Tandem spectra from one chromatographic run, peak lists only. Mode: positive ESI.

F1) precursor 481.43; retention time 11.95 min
productMz:481.26 | int:100; productMz:441.29 | int:29; productMz:481.55 | int:19; productMz:442.30 | int:11; productMz:149.02 | int:9; productMz:352.84 | int:8; productMz:256.30 | int:8; productMz:196.11 | int:8; productMz:433.39 | int:8; productMz:155.07 | int:8

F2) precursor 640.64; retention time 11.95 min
productMz:640.41 | int:100; productMz:226.95 | int:32; productMz:283.26 | int:29; productMz:262.17 | int:21; productMz:122.10 | int:19; productMz:185.08 | int:19; productMz:606.88 | int:19; productMz:591.29 | int:18; productMz:201.05 | int:16; productMz:499.18 | int:16

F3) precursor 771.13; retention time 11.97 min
productMz:226.95 | int:100; productMz:771.48 | int:74; productMz:430.91 | int:42; productMz:498.90 | int:35; productMz:158.96 | int:29; productMz:566.89 | int:28; productMz:362.92 | int:23; productMz:634.88 | int:16; productMz:705.61 | int:12; productMz:609.51 | int:10

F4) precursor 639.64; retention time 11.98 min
productMz:639.40 | int:100; productMz:637.37 | int:9; productMz:553.29 | int:8; productMz:569.31 | int:8; productMz:504.92 | int:8; productMz:532.48 | int:8; productMz:265.97 | int:7; productMz:311.29 | int:7; productMz:156.08 | int:7; productMz:639.25 | int:7

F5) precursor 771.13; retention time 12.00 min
productMz:771.49 | int:100; productMz:226.95 | int:83; productMz:362.92 | int:67; productMz:498.90 | int:48; productMz:158.96 | int:47; productMz:566.88 | int:46; productMz:430.91 | int:45; productMz:634.87 | int:25; productMz:770.82 | int:17; productMz:432.92 | int:16

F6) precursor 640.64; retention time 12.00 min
productMz:640.41 | int:100; productMz:311.29 | int:24; productMz:265.97 | int:23; productMz:570.33 | int:20; productMz:226.95 | int:17; productMz:129.99 | int:14; productMz:199.09 | int:14; productMz:287.15 | int:14; productMz:198.95 | int:13; productMz:640.94 | int:13

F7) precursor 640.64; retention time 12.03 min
productMz:640.41 | int:100; productMz:226.95 | int:48; productMz:158.96 | int:33; productMz:571.32 | int:27; productMz:640.59 | int:25; productMz:605.87 | int:25; productMz:640.96 | int:22; productMz:469.24 | int:21; productMz:559.42 | int:20; productMz:262.10 | int:20

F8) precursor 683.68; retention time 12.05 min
productMz:683.43 | int:100; productMz:226.94 | int:14; productMz:614.34 | int:9; productMz:683.63 | int:9; productMz:284.82 | int:8; productMz:613.35 | int:8; productMz:511.09 | int:8; productMz:683.50 | int:7; productMz:680.67 | int:7; productMz:601.26 | int:6

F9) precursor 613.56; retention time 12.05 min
productMz:613.34 | int:100; productMz:611.34 | int:20; productMz:382.41 | int:10; productMz:357.08 | int:10; productMz:122.09 | int:10; productMz:135.00 | int:10; productMz:356.56 | int:9; productMz:222.09 | int:9; productMz:283.33 | int:9; productMz:362.93 | int:9

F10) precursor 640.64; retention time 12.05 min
productMz:640.41 | int:100; productMz:226.95 | int:59; productMz:640.60 | int:47; productMz:122.10 | int:43; productMz:265.97 | int:43; productMz:569.32 | int:40; productMz:284.26 | int:30; productMz:217.11 | int:27; productMz:257.07 | int:27; productMz:364.94 | int:26

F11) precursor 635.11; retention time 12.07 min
productMz:226.95 | int:100; productMz:362.92 | int:94; productMz:430.92 | int:61; productMz:431.92 | int:24; productMz:158.96 | int:21; productMz:569.32 | int:16; productMz:294.94 | int:16; productMz:570.32 | int:14; productMz:227.94 | int:13; productMz:553.29 | int:12

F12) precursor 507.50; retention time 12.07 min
productMz:507.32 | int:100; productMz:507.81 | int:24; productMz:437.24 | int:21; productMz:505.51 | int:16; productMz:139.04 | int:11; productMz:256.26 | int:11; productMz:505.32 | int:11; productMz:439.22 | int:11; productMz:504.51 | int:11; productMz:304.97 | int:10

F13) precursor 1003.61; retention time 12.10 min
productMz:1003.24 | int:100; productMz:362.92 | int:20; productMz:702.87 | int:18; productMz:226.95 | int:17; productMz:265.96 | int:15; productMz:838.90 | int:15; productMz:838.86 | int:11; productMz:379.93 | int:11; productMz:355.07 | int:10; productMz:333.95 | int:10

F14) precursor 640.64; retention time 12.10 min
productMz:640.41 | int:100; productMz:283.26 | int:29; productMz:640.59 | int:25; productMz:640.52 | int:22; productMz:233.11 | int:21; productMz:555.23 | int:21; productMz:242.91 | int:19; productMz:471.01 | int:19; productMz:442.24 | int:19; productMz:500.89 | int:19

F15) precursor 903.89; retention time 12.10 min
productMz:226.95 | int:100; productMz:903.56 | int:39; productMz:362.92 | int:36; productMz:770.84 | int:24; productMz:265.96 | int:22; productMz:702.86 | int:21; productMz:430.91 | int:18; productMz:498.89 | int:16; productMz:634.88 | int:14; productMz:158.96 | int:13

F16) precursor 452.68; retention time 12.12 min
productMz:452.52 | int:100; productMz:452.47 | int:8; productMz:370.77 | int:7; productMz:242.28 | int:7; productMz:436.28 | int:5; productMz:362.93 | int:5; productMz:242.31 | int:5; productMz:257.26 | int:5; productMz:316.22 | int:5; productMz:449.48 | int:4

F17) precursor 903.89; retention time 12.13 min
productMz:226.95 | int:100; productMz:362.92 | int:34; productMz:634.88 | int:27; productMz:903.57 | int:24; productMz:702.86 | int:20; productMz:430.91 | int:18; productMz:498.90 | int:18; productMz:770.85 | int:15; productMz:566.89 | int:9; productMz:838.84 | int:9

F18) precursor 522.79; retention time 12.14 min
productMz:522.60 | int:100; productMz:270.32 | int:3; productMz:455.32 | int:2; productMz:521.24 | int:1; productMz:158.97 | int:1; productMz:491.24 | int:1; productMz:439.42 | int:1; productMz:492.57 | int:1; productMz:320.86 | int:1; productMz:522.49 | int:1

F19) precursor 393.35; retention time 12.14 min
productMz:393.21 | int:100; productMz:226.95 | int:8; productMz:391.16 | int:6; productMz:325.16 | int:6; productMz:393.30 | int:6; productMz:296.17 | int:6; productMz:349.58 | int:6; productMz:187.11 | int:6; productMz:309.88 | int:6; productMz:142.16 | int:5

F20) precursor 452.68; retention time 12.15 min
productMz:452.52 | int:100; productMz:345.14 | int:8; productMz:273.09 | int:8; productMz:246.98 | int:7; productMz:394.22 | int:7; productMz:149.13 | int:6; productMz:168.12 | int:6; productMz:256.30 | int:6; productMz:452.29 | int:6; productMz:452.46 | int:6

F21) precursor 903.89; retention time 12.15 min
productMz:226.95 | int:100; productMz:903.57 | int:40; productMz:362.93 | int:31; productMz:634.87 | int:25; productMz:158.96 | int:20; productMz:294.94 | int:19; productMz:635.91 | int:16; productMz:566.89 | int:16; productMz:430.91 | int:15; productMz:364.93 | int:13

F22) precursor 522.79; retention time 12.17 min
productMz:522.60 | int:100; productMz:270.31 | int:3; productMz:388.85 | int:3; productMz:457.31 | int:2; productMz:455.32 | int:2; productMz:520.31 | int:2; productMz:271.32 | int:2; productMz:255.12 | int:2; productMz:520.58 | int:2; productMz:352.89 | int:2

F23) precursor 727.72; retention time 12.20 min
productMz:727.46 | int:100; productMz:657.36 | int:16; productMz:252.87 | int:13; productMz:725.45 | int:13; productMz:727.62 | int:11; productMz:686.44 | int:10; productMz:226.95 | int:10; productMz:654.88 | int:9; productMz:200.96 | int:8; productMz:453.21 | int:7

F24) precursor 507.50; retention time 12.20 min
productMz:507.32 | int:100; productMz:507.80 | int:19; productMz:437.23 | int:15; productMz:441.29 | int:14; productMz:505.52 | int:13; productMz:507.41 | int:11; productMz:177.12 | int:9; productMz:315.16 | int:9; productMz:247.14 | int:8; productMz:505.31 | int:8

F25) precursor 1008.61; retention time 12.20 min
productMz:1005.24 | int:100; productMz:1006.24 | int:85; productMz:1004.24 | int:61; productMz:1008.24 | int:41; productMz:226.95 | int:30; productMz:430.91 | int:14; productMz:702.86 | int:9; productMz:401.93 | int:8; productMz:440.37 | int:6; productMz:838.84 | int:6

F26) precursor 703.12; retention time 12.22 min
productMz:430.92 | int:100; productMz:226.95 | int:84; productMz:498.90 | int:46; productMz:362.93 | int:37; productMz:158.96 | int:36; productMz:701.39 | int:23; productMz:700.39 | int:20; productMz:566.89 | int:18; productMz:567.90 | int:14; productMz:701.45 | int:14

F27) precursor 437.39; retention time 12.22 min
productMz:437.23 | int:100; productMz:435.29 | int:8; productMz:371.17 | int:7; productMz:207.15 | int:7; productMz:321.16 | int:6; productMz:373.17 | int:6; productMz:428.12 | int:5; productMz:320.96 | int:5; productMz:184.89 | int:5; productMz:434.27 | int:4

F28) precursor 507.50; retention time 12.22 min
productMz:507.32 | int:100; productMz:437.24 | int:30; productMz:438.24 | int:20; productMz:507.81 | int:17; productMz:504.83 | int:15; productMz:442.30 | int:14; productMz:504.29 | int:14; productMz:505.18 | int:13; productMz:232.98 | int:12; productMz:505.51 | int:11

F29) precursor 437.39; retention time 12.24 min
productMz:437.24 | int:100; productMz:300.97 | int:12; productMz:322.86 | int:8; productMz:435.29 | int:8; productMz:200.10 | int:7; productMz:180.11 | int:7; productMz:434.29 | int:7; productMz:437.64 | int:7; productMz:399.97 | int:7; productMz:420.38 | int:7

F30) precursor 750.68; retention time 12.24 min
productMz:709.38 | int:100; productMz:711.38 | int:73; productMz:710.39 | int:59; productMz:712.39 | int:20; productMz:693.35 | int:19; productMz:713.39 | int:9; productMz:683.44 | int:8; productMz:226.95 | int:8; productMz:747.85 | int:7; productMz:695.34 | int:6

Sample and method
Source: Cyanobacteria
MS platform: maXis
Preparation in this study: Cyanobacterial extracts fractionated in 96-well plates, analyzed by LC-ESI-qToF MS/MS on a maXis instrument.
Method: LC-ESI-qToF MS/MS, maXis
Title: Cyanobacteria
MassIVE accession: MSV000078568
